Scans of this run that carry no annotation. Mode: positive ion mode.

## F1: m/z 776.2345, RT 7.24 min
strong (>30%): 223.0466 299.0507 355.0609 356.0621 359.0197
medium (5-30%): 167.0324 225.0255 281.0374 284.9976 300.0492 301.0458 341.0089 357.0593 360.0203 361.0165 371.0935 373.0862 429.0833

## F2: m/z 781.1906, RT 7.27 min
strong (>30%): 781.1888
medium (5-30%): 184.0520 223.0461 284.9976 299.0498 300.0497 301.0473 355.0607 356.0613 357.0585 359.0197 360.0202 361.0176 373.0894
weak (<5%): 225.0310 286.9950 371.0943 431.0824

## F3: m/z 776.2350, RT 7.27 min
strong (>30%): 223.0463 299.0500 355.0608 356.0630 359.0197
medium (5-30%): 149.0206 225.0254 281.0401 284.9965 297.0711 300.0500 341.0084 357.0596 360.0215 371.0926 372.0930 429.0827 430.0817

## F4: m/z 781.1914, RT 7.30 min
strong (>30%): 781.1904
medium (5-30%): 184.0526 223.0466 225.0272 284.9967 285.9962 299.0504 300.0522 301.0496 355.0600 356.0620 357.0600 359.0204 360.0208 361.0176 371.0931 373.0877
weak (<5%): 431.0800

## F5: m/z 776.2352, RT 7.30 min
strong (>30%): 299.0500 355.0609 356.0623 359.0189
medium (5-30%): 73.0120 167.0331 223.0454 225.0270 281.0373 284.9974 300.0526 341.0093 357.0580 360.0210 371.0931 372.0931 429.0837 430.0815

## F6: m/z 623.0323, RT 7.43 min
strong (>30%): 477.9850 540.0034 558.0153 623.0315
medium (5-30%): 289.9316 290.9144 329.9489 331.9440 351.9519 353.9467 393.9630 413.9704 415.9662 455.9827 457.9793 475.9899 478.9822 541.0074

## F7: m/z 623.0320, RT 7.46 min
strong (>30%): 477.9861 540.0038 558.0150 623.0327
medium (5-30%): 289.9303 331.9429 351.9517 393.9631 413.9697 415.9666 455.9831 457.9779 475.9893 541.0069
weak (<5%): 290.9154 291.9262 353.9485 373.9547

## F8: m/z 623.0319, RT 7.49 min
strong (>30%): 477.9853 540.0036 558.0151 623.0323
medium (5-30%): 287.9352 289.9311 290.9152 331.9441 351.9514 353.9447 373.9554 393.9637 413.9704 415.9672 455.9832 457.9792 475.9903 541.0068

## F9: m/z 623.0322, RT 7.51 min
strong (>30%): 477.9856 540.0043 558.0154 623.0316
medium (5-30%): 125.9638 289.9309 331.9445 351.9507 393.9632 413.9702 415.9680 455.9818 457.9795 475.9898 541.0057
weak (<5%): 291.9268 353.9467 395.9594

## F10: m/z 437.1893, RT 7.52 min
strong (>30%): 437.1873
medium (5-30%): 267.1054 303.1155 435.2060 435.2690

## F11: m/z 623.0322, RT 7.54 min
strong (>30%): 477.9859 540.0038 558.0148 623.0311
medium (5-30%): 289.9324 290.9142 291.9268 331.9440 351.9527 353.9479 373.9547 393.9639 413.9715 415.9669 455.9849 457.9817 475.9895 541.0081

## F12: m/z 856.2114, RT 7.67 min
strong (>30%): 856.2104
medium (5-30%): 224.0496 225.0245 284.9986 286.9985 299.0483 301.0463 355.0607 356.0611 357.0598 358.0591 359.0171 360.0214 361.0192 372.0912 429.0832 430.0831 431.0836

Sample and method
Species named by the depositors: Skin microbe isolates
Mass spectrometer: impact HD
Study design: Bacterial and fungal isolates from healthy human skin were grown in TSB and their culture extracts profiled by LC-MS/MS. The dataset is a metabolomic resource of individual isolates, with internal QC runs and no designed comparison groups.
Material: culture extract of skin isolate
Medium: TSB
Setting: human skin isolate
Extract: SPE HLB, 100% MeOH elution
Title: Human Skin Microbiome Isolates
